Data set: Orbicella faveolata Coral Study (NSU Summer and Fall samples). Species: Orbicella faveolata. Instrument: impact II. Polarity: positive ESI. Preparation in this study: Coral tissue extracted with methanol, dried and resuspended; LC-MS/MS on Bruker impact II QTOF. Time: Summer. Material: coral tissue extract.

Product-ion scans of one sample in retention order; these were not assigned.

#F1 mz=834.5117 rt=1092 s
> 70 % at m/z 277.180.
30–70 % at m/z 184.074; 834.511.
10–30 % at m/z 137.060; 249.186; 617.477; 802.484.
≤ 10 % at m/z 203.180; 231.175; 649.502.

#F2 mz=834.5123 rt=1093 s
> 70 % at m/z 184.074; 277.180.
30–70 % at m/z 834.510.
10–30 % at m/z 137.060; 249.185; 617.477; 649.503.
≤ 10 % at m/z 231.175; 341.305; 802.485.

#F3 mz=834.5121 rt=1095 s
> 70 % at m/z 184.074; 277.180.
30–70 % at m/z 834.511.
10–30 % at m/z 137.060; 249.185.
≤ 10 % at m/z 231.174; 341.306; 617.477; 649.502; 802.486.

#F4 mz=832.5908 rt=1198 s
> 70 % at m/z 184.073; 832.588.
30–70 % at m/z 104.107.
10–30 % at m/z 132.102.
≤ 10 % at m/z 276.144; 624.447; 746.521; 786.546.

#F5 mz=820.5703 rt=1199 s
> 70 % at m/z 104.107; 820.569.
30–70 % at m/z 132.102; 184.073.
10–30 % at m/z 817.598.

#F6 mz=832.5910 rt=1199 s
> 70 % at m/z 184.073.
30–70 % at m/z 104.107; 832.589.
10–30 % at m/z 132.102.
≤ 10 % at m/z 146.982; 276.145; 624.447; 706.487; 786.547.

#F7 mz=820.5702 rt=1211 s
> 70 % at m/z 104.107; 820.570.
30–70 % at m/z 132.102; 184.073.
10–30 % at m/z 817.596.
≤ 10 % at m/z 305.211.

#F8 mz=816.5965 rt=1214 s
> 70 % at m/z 104.107; 816.593.
30–70 % at m/z 132.102; 184.073.
10–30 % at m/z 146.982; 814.573.
≤ 10 % at m/z 305.209; 798.585.

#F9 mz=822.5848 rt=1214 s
> 70 % at m/z 104.107.
30–70 % at m/z 132.102; 184.073; 820.568; 822.582.

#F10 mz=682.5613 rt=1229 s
> 70 % at m/z 682.558.
30–70 % at m/z 85.028.
10–30 % at m/z 145.050.
≤ 10 % at m/z 81.070.

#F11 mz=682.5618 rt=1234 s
> 70 % at m/z 682.559.
30–70 % at m/z 85.029.
10–30 % at m/z 145.050.
≤ 10 % at m/z 81.070.

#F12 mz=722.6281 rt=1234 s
> 70 % at m/z 460.398; 722.625.
10–30 % at m/z 104.107.
≤ 10 % at m/z 85.029.

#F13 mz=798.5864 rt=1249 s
> 70 % at m/z 104.107; 798.585.
30–70 % at m/z 132.102; 184.073.
≤ 10 % at m/z 795.602.

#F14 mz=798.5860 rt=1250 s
> 70 % at m/z 104.107; 798.584.
30–70 % at m/z 184.073.
10–30 % at m/z 132.102.
≤ 10 % at m/z 795.603.

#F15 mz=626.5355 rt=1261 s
> 70 % at m/z 85.029; 626.534.
10–30 % at m/z 144.102.
≤ 10 % at m/z 81.070; 95.085.

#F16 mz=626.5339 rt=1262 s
> 70 % at m/z 85.029; 626.534.
10–30 % at m/z 144.102.
≤ 10 % at m/z 81.070; 109.102.

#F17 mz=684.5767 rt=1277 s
> 70 % at m/z 85.029; 684.576.
10–30 % at m/z 95.086; 151.148.
≤ 10 % at m/z 81.070.

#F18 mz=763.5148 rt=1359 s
> 70 % at m/z 184.073.
30–70 % at m/z 101.071.
≤ 10 % at m/z 86.096; 761.600.

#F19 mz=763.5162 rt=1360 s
> 70 % at m/z 184.073.
30–70 % at m/z 101.071.
≤ 10 % at m/z 86.097; 761.601.

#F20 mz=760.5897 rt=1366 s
> 70 % at m/z 184.073.
10–30 % at m/z 101.071; 760.593.
≤ 10 % at m/z 86.097; 124.999; 498.379; 758.626.

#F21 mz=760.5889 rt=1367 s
> 70 % at m/z 184.073.
30–70 % at m/z 760.594.
10–30 % at m/z 101.071.
≤ 10 % at m/z 124.999; 498.380; 758.626.

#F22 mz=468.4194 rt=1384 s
> 70 % at m/z 468.420.
10–30 % at m/z 83.086; 97.102.
≤ 10 % at m/z 109.101; 147.117.

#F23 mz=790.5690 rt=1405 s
> 70 % at m/z 184.073.
10–30 % at m/z 790.570.
≤ 10 % at m/z 86.097; 787.622.
